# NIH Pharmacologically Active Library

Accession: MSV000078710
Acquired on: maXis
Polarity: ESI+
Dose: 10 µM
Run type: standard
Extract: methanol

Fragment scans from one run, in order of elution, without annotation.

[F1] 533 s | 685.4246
x: [99.0810,221.0795,222.7786,265.0071,299.0769,460.2894,474.3146,498.2836,530.3675,561.4880,584.5472,613.8661,648.3491,682.8022,683.3433,683.4290,683.5468,685.4344]
rel_int: [19.4,21.1,19.4,22.0,25.1,19.8,32.6,20.7,21.6,20.7,23.8,21.1,33.9,21.1,33.5,47.6,21.1,100.0]

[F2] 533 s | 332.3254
x: [116.1089,121.0877,128.0649,128.1550,129.9821,158.0883,161.1209,230.1648,240.2659,241.2753,246.1037,256.1142,286.1060,291.1953,301.1526,302.1344,319.2430,330.1348]
rel_int: [40.4,42.3,49.0,34.6,36.5,38.5,40.4,37.5,100.0,35.6,35.6,43.3,35.6,38.5,37.5,40.4,41.4,40.4]

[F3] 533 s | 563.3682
x: [92.9268,108.0792,119.0854,123.1243,175.1475,184.9834,385.0542,463.3777,475.3783,500.6768,503.3347,505.3014,523.3867,560.9551,561.3135,561.3558,561.3963,563.3752]
rel_int: [12.6,12.4,10.4,10.4,11.1,12.4,10.6,11.4,10.6,13.6,11.6,10.6,14.4,12.1,12.9,14.4,26.3,100.0]

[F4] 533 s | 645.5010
x: [147.1189,309.2143,393.2248,414.4137,418.2484,474.3023,474.3199,475.3190,481.3117,530.3794,535.3270,591.4020,596.5037,603.4413,608.4155,609.4272,642.4335,643.4019]
rel_int: [12.5,12.5,12.0,11.5,20.1,12.0,15.9,11.0,13.0,12.5,16.9,11.8,15.9,20.1,100.0,22.5,12.3,19.4]

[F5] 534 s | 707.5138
x: [108.0793,111.0649,122.0949,123.0977,124.0871,153.0811,268.1303,287.1443,357.0708,418.2514,474.3153,475.3212,530.3787,586.4320,681.4360,704.7692,705.5198,705.8053]
rel_int: [15.5,15.5,100.0,19.6,15.5,16.4,17.0,15.8,16.1,34.1,41.7,31.2,19.2,34.7,17.3,15.5,23.0,20.2]

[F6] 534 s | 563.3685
x: [158.9693,163.1435,172.1054,216.1388,226.9529,280.1751,306.8304,317.0529,329.1992,349.1789,430.4580,511.3017,514.1185,522.3651,560.5363,561.3881,561.5547,563.3757]
rel_int: [12.3,10.6,11.4,10.1,10.9,10.9,9.4,8.9,10.9,11.8,12.1,10.1,8.9,9.7,9.2,20.5,9.4,100.0]

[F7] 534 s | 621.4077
x: [289.1174,291.2806,315.0620,317.0553,318.0708,320.0369,331.1486,332.8023,333.0607,334.0744,393.2253,443.1956,521.2308,553.6352,584.9523,619.1238,619.3975,621.4153]
rel_int: [18.0,16.6,18.7,37.3,17.6,16.6,20.8,17.6,27.8,23.9,17.6,16.2,19.0,18.7,16.6,19.7,48.6,100.0]

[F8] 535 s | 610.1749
x: [147.0650,149.0443,167.0527,221.0844,225.0409,267.0025,281.0513,282.0521,283.0383,285.0089,286.0071,299.0594,300.0650,355.0719,400.9850,402.9762,418.9841,608.4216]
rel_int: [65.9,42.8,28.6,89.5,23.8,70.8,86.5,31.4,24.2,55.9,25.8,46.5,43.9,95.2,46.9,24.0,24.2,100.0]

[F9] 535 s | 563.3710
x: [158.9627,159.1290,197.1177,226.9505,231.2054,315.2307,371.2495,397.1866,419.3727,424.3193,491.2720,521.3682,539.3377,553.7015,560.5059,561.3533,561.3973,563.3777]
rel_int: [16.4,12.1,15.2,41.5,12.1,15.5,13.0,14.6,12.4,19.8,14.9,13.9,12.7,12.4,13.3,24.1,36.5,100.0]

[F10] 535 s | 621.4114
x: [67.0751,122.0954,128.9904,173.0888,237.0952,265.0240,277.2082,315.0584,333.0649,455.1932,507.3764,511.2484,521.2148,523.2278,619.3884,619.4069,619.4258,621.4191]
rel_int: [11.4,10.1,10.3,12.7,11.6,11.2,11.2,13.3,20.4,20.9,9.9,9.9,10.5,10.3,12.5,12.5,14.0,100.0]

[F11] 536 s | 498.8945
x: [107.9698,121.0880,134.1315,151.1591,153.0862,159.9728,175.1400,195.1692,214.1771,226.9484,228.9592,250.1362,267.1799,383.3035,455.3844,461.4272,496.2964,497.3864]
rel_int: [56.1,59.8,73.2,57.3,64.6,65.9,58.5,58.5,57.3,100.0,59.8,58.5,62.2,63.4,62.2,63.4,98.8,78.0]

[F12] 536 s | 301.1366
x: [89.0277,91.0567,145.0696,171.0992,183.1022,184.1107,186.0874,200.0938,202.0865,210.0925,212.1474,212.2369,225.1416,242.1888,262.7477,282.2816,298.2074,299.2295]
rel_int: [31.1,39.3,29.6,31.1,31.9,28.1,28.1,31.1,35.5,35.5,89.6,100.0,32.6,34.1,40.7,33.3,37.0,45.2]

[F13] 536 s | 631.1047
x: [90.9707,124.1094,144.0716,204.1346,226.9498,231.2720,234.1077,301.0636,322.0844,474.3082,535.6139,545.1777,588.3978,593.3593,627.5461,628.9010,629.4998,629.5850]
rel_int: [42.6,44.4,43.5,38.9,100.0,37.0,38.0,43.5,55.6,34.3,38.0,50.0,42.6,34.3,62.9,44.4,33.3,34.3]

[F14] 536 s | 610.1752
x: [147.0647,149.0444,221.0825,239.0939,266.9969,267.9980,268.9777,281.0487,285.0065,286.0075,299.0604,300.0478,303.0100,355.0668,356.0704,400.9836,418.9951,608.4189]
rel_int: [42.6,64.1,63.7,30.4,49.3,26.0,25.6,36.3,63.3,25.8,62.7,24.1,22.9,100.0,37.5,38.8,35.6,38.4]

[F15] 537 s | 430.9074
x: [70.0014,150.0963,153.1131,158.0885,158.9641,176.9779,226.9454,231.0416,253.8864,293.2133,310.1795,312.2371,327.1979,372.2429,388.2679,428.1814,428.3901,429.3188]
rel_int: [36.6,40.6,38.6,42.6,80.2,37.6,35.6,42.6,41.6,47.5,53.5,43.6,48.5,42.6,42.6,60.4,46.5,100.0]

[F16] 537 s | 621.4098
x: [109.0956,123.9408,225.7446,236.1706,243.9417,270.8033,282.2679,335.0696,349.2235,371.0342,387.8875,413.2675,454.2249,484.1592,485.4038,524.2045,618.3676,619.4137]
rel_int: [72.1,78.0,70.6,82.4,70.6,73.5,67.7,70.6,85.3,73.5,75.0,67.7,95.6,75.0,70.6,69.1,78.0,100.0]

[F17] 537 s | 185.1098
x: [91.0598,100.8622,103.0529,104.0486,127.0490,128.0593,128.9631,142.0692,143.1007,144.0802,155.0572,156.0505,156.0754,158.0946,169.9657,170.0842,171.1044,172.0975]
rel_int: [41.6,43.2,30.4,36.8,34.4,40.0,35.2,47.2,36.8,44.0,68.0,32.0,35.2,45.6,48.8,100.0,35.2,31.2]

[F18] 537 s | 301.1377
x: [91.0500,120.0846,145.0790,147.1070,155.0575,184.1136,184.8916,196.1127,198.1219,212.1456,212.2386,213.1407,255.1534,255.1979,271.1306,286.1636,299.1530,299.2059]
rel_int: [59.3,53.1,60.5,64.2,54.3,48.1,51.9,58.0,55.6,100.0,53.1,50.6,53.1,51.9,58.0,50.6,61.7,80.2]

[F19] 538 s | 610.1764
x: [148.0707,149.0427,221.0785,239.0918,265.0246,266.9944,281.0508,282.0510,285.0068,286.0096,299.0594,300.0622,326.9633,355.0681,356.0637,359.0174,400.9815,418.9947]
rel_int: [33.1,100.0,55.3,30.9,33.8,54.5,38.2,40.7,96.4,54.2,70.2,29.4,38.5,64.7,27.3,29.1,41.1,44.4]

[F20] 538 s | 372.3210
x: [105.0710,177.0916,188.1097,201.9191,202.1190,208.0802,209.1237,212.1366,230.1554,235.2139,246.1823,247.1915,323.6536,338.3695,356.2930,357.2726,357.2989,372.3219]
rel_int: [8.0,9.8,8.4,10.8,9.8,8.0,8.0,8.2,8.8,8.4,15.1,10.2,11.8,8.4,41.8,10.2,11.6,100.0]

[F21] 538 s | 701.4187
x: [122.0921,158.9598,226.9500,286.1464,440.1873,441.3197,525.3300,533.3852,537.3366,560.3612,589.3061,590.3001,601.3015,629.3209,644.3465,644.3626,645.3644,646.3775]
rel_int: [46.5,60.5,100.0,29.2,39.5,28.6,28.1,27.0,27.0,26.5,49.7,49.7,38.4,41.1,49.7,33.0,87.5,84.3]

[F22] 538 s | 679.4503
x: [155.0697,161.0147,175.9175,189.0828,273.1660,353.1320,383.1358,383.1700,384.1563,439.2065,551.3290,567.3220,607.3835,611.3929,635.9017,676.4515,677.4429,679.4543]
rel_int: [14.3,13.2,14.3,14.6,14.3,14.6,36.4,13.5,13.8,19.2,20.1,13.8,16.0,18.1,14.3,22.9,29.2,100.0]

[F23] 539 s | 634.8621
x: [81.9690,95.0610,137.1283,141.1264,145.1028,158.9605,188.1206,225.1436,226.9509,252.8690,311.3099,400.2737,551.3280,587.4043,593.4631,595.4841,596.4841,631.4323]
rel_int: [26.5,32.5,26.5,28.3,31.9,46.4,29.5,25.9,100.0,30.1,30.7,33.7,38.5,27.7,28.9,27.1,33.7,42.2]

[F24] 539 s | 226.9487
x: [131.0704,142.0739,156.0803,167.0434,167.0640,169.0726,169.1026,171.1066,171.8677,172.1039,183.0826,184.1012,185.1108,196.0680,208.0861,209.1093,211.1377,224.1354]
rel_int: [52.1,53.1,70.4,46.9,52.1,50.0,46.9,83.7,60.2,54.1,50.0,81.6,100.0,53.1,53.1,73.5,54.1,55.1]

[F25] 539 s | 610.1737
x: [147.0611,149.0414,207.0297,221.0806,239.0904,267.0005,267.9737,281.0084,281.0486,285.0093,286.0079,326.9591,355.0783,356.0636,357.0656,357.0790,469.2922,606.8699]
rel_int: [56.1,67.0,31.2,43.9,41.0,31.8,37.6,38.7,40.5,100.0,46.8,43.9,56.1,39.3,38.2,47.4,35.8,31.2]

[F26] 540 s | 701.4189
x: [120.9848,158.1034,158.9629,203.1854,226.9478,229.1244,322.1695,442.2906,589.3102,590.3139,601.3141,644.3469,645.3585,645.4289,646.3594,647.3729,698.4716,699.4608]
rel_int: [14.9,12.8,23.0,12.0,100.0,12.3,11.8,16.0,24.6,14.1,14.9,34.8,36.6,14.9,19.6,13.1,21.7,17.0]

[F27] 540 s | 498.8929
x: [90.9743,107.0841,158.9659,161.1361,172.1053,197.9734,226.9519,235.9228,237.1013,255.9487,327.2948,358.2826,402.2037,456.3141,466.4679,479.3882,496.3322,496.5614]
rel_int: [24.6,22.3,100.0,24.6,27.4,22.9,26.3,25.1,24.0,24.6,21.7,22.9,22.9,23.4,34.3,21.7,24.6,24.6]

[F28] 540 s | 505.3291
x: [155.0599,184.8875,221.1833,242.1635,263.1538,272.0292,292.7668,298.1243,315.3008,317.1625,323.2780,331.1701,422.9706,442.3953,502.4200,503.3712,503.4257,505.3308]
rel_int: [22.0,43.0,18.7,22.0,19.6,18.7,20.6,27.1,19.6,18.7,19.2,20.6,23.4,20.6,21.5,19.2,31.3,100.0]

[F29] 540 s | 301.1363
x: [91.0521,91.0845,120.0889,159.0959,170.0979,171.1091,186.1250,186.2227,198.1330,212.2391,213.1439,223.1353,253.1945,255.1469,256.1844,286.1661,299.1638,299.2113]
rel_int: [40.9,40.0,43.8,45.7,51.4,40.0,45.7,50.5,69.5,100.0,40.0,39.0,49.5,39.0,46.7,48.6,41.9,55.2]

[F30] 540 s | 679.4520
x: [155.0648,270.9771,355.0649,383.1436,406.9036,439.2031,497.2625,511.2632,535.0376,643.3775,664.4742,667.7979,675.9184,676.5084,676.7673,676.9504,677.4669,679.4547]
rel_int: [10.9,13.2,11.2,11.2,12.5,16.3,14.2,11.2,12.5,13.2,11.2,12.2,12.0,13.2,11.2,13.7,26.0,100.0]
